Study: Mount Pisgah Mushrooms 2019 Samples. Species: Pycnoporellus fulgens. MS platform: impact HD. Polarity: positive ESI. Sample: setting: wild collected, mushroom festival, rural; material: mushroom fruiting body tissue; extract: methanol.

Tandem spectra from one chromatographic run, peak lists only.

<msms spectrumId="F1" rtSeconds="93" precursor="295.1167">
<Mz>84.0159 103.0277 120.0558 121.0027 121.0588 131.0267 136.0501 166.0661 181.0301 186.0726 232.0809</Mz>
<RelativeIntensity>155 79 1000 53 67 76 59 118 88 159 102</RelativeIntensity>
</msms>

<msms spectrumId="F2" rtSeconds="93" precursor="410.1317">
<Mz>247.0393 260.0111 261.0135 275.0356 276.0381 277.0402 307.0649 319.0270 319.0872 320.0907 334.1112 335.1151</Mz>
<RelativeIntensity>76 452 62 1000 170 63 55 195 248 56 702 140</RelativeIntensity>
</msms>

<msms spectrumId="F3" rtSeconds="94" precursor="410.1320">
<Mz>247.0387 260.0114 261.0134 275.0354 276.0386 277.0400 307.0630 319.0262 319.0887 320.0905 334.1127 335.1142 336.1147</Mz>
<RelativeIntensity>65 488 58 1000 154 55 41 181 236 58 689 122 42</RelativeIntensity>
</msms>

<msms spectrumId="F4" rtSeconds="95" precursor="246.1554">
<Mz>84.9995 139.0181 144.0803 187.0768 246.1529</Mz>
<RelativeIntensity>1000 68 78 117 109</RelativeIntensity>
</msms>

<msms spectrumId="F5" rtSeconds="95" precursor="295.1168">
<Mz>84.0154 103.0280 120.0561 121.0036 121.0591 130.0252 131.0258 136.0511 166.0659 181.0313 186.0718 232.0825</Mz>
<RelativeIntensity>202 81 1000 127 68 55 71 103 127 96 166 113</RelativeIntensity>
</msms>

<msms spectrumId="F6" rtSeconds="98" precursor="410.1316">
<Mz>245.0242 260.0108 261.0144 275.0356 276.0392 277.0482 319.0262 319.0877 334.1123 335.1141</Mz>
<RelativeIntensity>41 401 60 1000 123 67 176 241 577 80</RelativeIntensity>
</msms>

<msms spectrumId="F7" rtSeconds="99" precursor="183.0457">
<Mz>69.0016 77.0083 93.0056 94.0121 95.0225 97.0000 97.9397 109.0020 109.0392 110.0103 121.0027 124.9985 125.0360 137.0360 139.0129 140.0212 141.0324 149.0001</Mz>
<RelativeIntensity>72 89 68 102 116 74 77 1000 173 103 214 646 91 395 98 157 208 90</RelativeIntensity>
</msms>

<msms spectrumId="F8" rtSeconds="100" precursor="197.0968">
<Mz>109.0020 111.0172 121.0038 123.0184 123.9909 124.9977 132.9719 136.0533 136.9984 137.0361 139.0157 148.9987 151.0164 151.9892 164.9975 167.0129 179.0144 195.0113</Mz>
<RelativeIntensity>1000 200 575 146 423 260 136 158 246 421 635 202 452 178 255 164 196 206</RelativeIntensity>
</msms>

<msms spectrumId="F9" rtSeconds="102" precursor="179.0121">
<Mz>65.0095 80.0197 91.0264 103.0271 109.0022 115.9897 119.0342 120.0576 121.0032 122.0362 123.0218 134.9190 136.0516 139.0169 153.0079 166.9819</Mz>
<RelativeIntensity>68 53 66 74 1000 56 48 71 180 55 61 50 197 56 62 52</RelativeIntensity>
</msms>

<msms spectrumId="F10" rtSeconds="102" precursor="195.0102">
<Mz>81.0041 81.0165 95.9928 108.0286 111.0173 123.9910 124.9960 136.0521 136.9994 139.0159 148.9994 149.0600 151.9880 152.9925 164.9964 167.0138 193.0520 195.0099</Mz>
<RelativeIntensity>91 97 178 139 349 996 138 96 174 351 134 106 346 107 216 182 414 1000</RelativeIntensity>
</msms>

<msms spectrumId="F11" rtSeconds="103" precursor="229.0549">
<Mz>109.0022 111.0183 123.9907 137.0001 139.0160 151.9888 164.9976 167.0131 195.0108 196.0144</Mz>
<RelativeIntensity>40 167 148 57 390 171 163 171 1000 125</RelativeIntensity>
</msms>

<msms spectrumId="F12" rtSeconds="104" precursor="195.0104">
<Mz>81.0046 95.9936 106.9878 108.0310 109.0026 111.0183 118.9903 123.9909 124.9954 137.0013 139.0163 149.0601 151.9889 164.9978 167.0125 192.9936 193.0540 195.0104</Mz>
<RelativeIntensity>88 84 49 79 88 397 53 1000 52 161 416 47 382 278 152 55 118 896</RelativeIntensity>
</msms>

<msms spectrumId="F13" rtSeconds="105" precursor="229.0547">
<Mz>111.0177 123.9909 136.9998 139.0158 149.0013 151.9890 164.9976 167.0132 195.0104 196.0139</Mz>
<RelativeIntensity>192 117 70 390 45 159 206 162 1000 124</RelativeIntensity>
</msms>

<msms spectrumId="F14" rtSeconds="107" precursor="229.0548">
<Mz>111.0183 123.9906 136.9995 139.0159 151.9888 164.9969 167.0134 195.0102 196.0142</Mz>
<RelativeIntensity>155 138 59 366 140 164 112 1000 83</RelativeIntensity>
</msms>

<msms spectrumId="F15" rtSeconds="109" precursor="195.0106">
<Mz>70.9501 81.0038 95.9932 106.9853 109.0019 111.0180 118.9878 123.9908 136.9996 139.0162 142.0037 146.9875 149.0017 151.9877 164.9971 167.0137 192.9936 195.0104</Mz>
<RelativeIntensity>52 88 117 74 84 375 58 799 82 485 38 52 90 377 236 190 58 1000</RelativeIntensity>
</msms>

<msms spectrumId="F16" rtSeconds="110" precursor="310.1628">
<Mz>105.0428 120.0537 124.0148 137.0362 138.0280 176.0524 179.0121 189.0373 195.0110 208.0797 215.0426 232.9615 249.0220 250.9729 253.0876 268.9866 286.9946 310.1612</Mz>
<RelativeIntensity>81 114 211 109 63 70 71 99 405 87 72 154 104 80 72 213 151 1000</RelativeIntensity>
</msms>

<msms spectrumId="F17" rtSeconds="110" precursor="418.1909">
<Mz>136.9997 194.0622 195.0658 208.0796 220.0770 221.0248 265.1415 282.1684 418.1886</Mz>
<RelativeIntensity>379 1000 157 71 47 205 58 175 208</RelativeIntensity>
</msms>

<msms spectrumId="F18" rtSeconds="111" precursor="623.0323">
<Mz>289.9308 331.9441 351.9519 393.9634 413.9692 415.9680 455.9832 457.9774 475.9888 477.9854 540.0049 541.0051 558.0132 623.0314</Mz>
<RelativeIntensity>55 82 62 165 95 114 151 47 182 308 819 72 258 1000</RelativeIntensity>
</msms>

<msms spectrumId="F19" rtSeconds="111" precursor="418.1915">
<Mz>86.0666 137.0000 194.0626 195.0110 195.0672 208.0793 220.0788 221.0251 265.1407 282.1684 418.1895</Mz>
<RelativeIntensity>45 447 1000 56 83 170 59 178 107 170 254</RelativeIntensity>
</msms>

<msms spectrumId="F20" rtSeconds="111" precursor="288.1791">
<Mz>86.0678 104.0442 105.0462 133.0415 136.0379 139.0147 142.1009 157.1118 164.9986 169.0298 175.0887 185.1087 189.0201 195.0102 196.0137 231.0347 249.0237 250.9688</Mz>
<RelativeIntensity>570 402 64 65 190 130 77 300 60 87 121 57 74 1000 84 50 109 88</RelativeIntensity>
</msms>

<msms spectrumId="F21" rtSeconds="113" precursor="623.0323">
<Mz>289.9314 331.9442 351.9505 373.9561 393.9634 413.9711 415.9651 455.9842 457.9786 475.9902 477.9838 478.9821 540.0032 541.0072 558.0154 623.0315</Mz>
<RelativeIntensity>43 90 56 38 155 103 92 118 50 180 310 50 801 93 251 1000</RelativeIntensity>
</msms>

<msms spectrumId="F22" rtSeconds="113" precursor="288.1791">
<Mz>81.0411 86.0680 104.0432 111.0154 123.0518 136.0376 136.9982 137.0361 139.0140 142.0998 143.0956 153.0316 157.1111 164.9978 175.0872 195.0104 196.0140 244.1414</Mz>
<RelativeIntensity>73 845 374 60 73 137 102 116 99 58 61 113 262 90 131 1000 79 105</RelativeIntensity>
</msms>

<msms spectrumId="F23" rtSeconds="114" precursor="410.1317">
<Mz>247.0392 260.0111 261.0150 275.0357 276.0393 277.0347 277.0450 319.0282 319.0885 320.0910 334.1120 335.1157 336.1118</Mz>
<RelativeIntensity>77 443 69 1000 145 43 42 150 255 48 703 146 42</RelativeIntensity>
</msms>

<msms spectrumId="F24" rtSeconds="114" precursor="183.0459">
<Mz>65.0074 68.9658 77.0083 79.0249 95.0206 105.0068 109.0023 109.0390 110.0065 121.0042 124.9994 137.0377 139.0145 140.0238 141.0320 149.0005 153.0323 183.0472</Mz>
<RelativeIntensity>67 71 86 78 140 88 1000 146 96 173 667 113 179 174 130 102 72 121</RelativeIntensity>
</msms>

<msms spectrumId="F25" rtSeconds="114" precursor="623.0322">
<Mz>289.9316 331.9428 351.9497 393.9622 413.9691 415.9637 455.9832 457.9774 475.9901 477.9858 540.0034 541.0059 558.0148 623.0320</Mz>
<RelativeIntensity>38 89 50 165 95 96 121 47 173 283 815 72 232 1000</RelativeIntensity>
</msms>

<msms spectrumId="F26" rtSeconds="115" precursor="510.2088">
<Mz>99.0277 127.0237 130.0265 145.0385 153.0434 177.0128 177.9962 181.0404 195.0200 199.0525 231.0310 251.0366 256.0788 274.0907 283.0682 285.1564 306.0660 310.1608</Mz>
<RelativeIntensity>299 111 274 1000 97 435 214 140 115 361 108 83 163 150 181 187 77 257</RelativeIntensity>
</msms>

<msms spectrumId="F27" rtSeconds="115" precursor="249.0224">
<Mz>84.0496 84.9996 85.0585 86.0027 105.0431 107.0248 117.0377 131.0604 134.0386 135.0207 139.0149 146.0448 167.0151 188.0813 189.0789 195.0124 240.9867 247.1570</Mz>
<RelativeIntensity>61 1000 53 268 136 93 53 57 85 53 68 50 55 57 57 86 54 61</RelativeIntensity>
</msms>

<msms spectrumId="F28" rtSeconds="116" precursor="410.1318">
<Mz>245.0235 247.0376 260.0110 261.0137 275.0356 276.0383 277.0395 319.0281 319.0878 320.0901 334.1122 335.1143</Mz>
<RelativeIntensity>50 85 450 73 1000 176 59 171 263 55 681 122</RelativeIntensity>
</msms>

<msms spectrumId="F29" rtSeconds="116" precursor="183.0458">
<Mz>68.9656 77.0090 91.0265 94.0133 95.0215 109.0017 109.0388 110.0071 121.0037 122.0120 123.0177 124.9990 137.0366 139.0153 140.0229 141.0302 149.0010 183.0455</Mz>
<RelativeIntensity>88 156 126 82 236 1000 140 161 188 92 79 319 295 154 95 112 86 132</RelativeIntensity>
</msms>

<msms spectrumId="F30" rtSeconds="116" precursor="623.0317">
<Mz>289.9338 331.9452 351.9511 353.9467 393.9641 413.9705 415.9651 455.9818 457.9779 475.9901 477.9846 540.0041 541.0052 558.0143 623.0317</Mz>
<RelativeIntensity>43 83 43 46 171 104 96 114 46 155 292 783 91 243 1000</RelativeIntensity>
</msms>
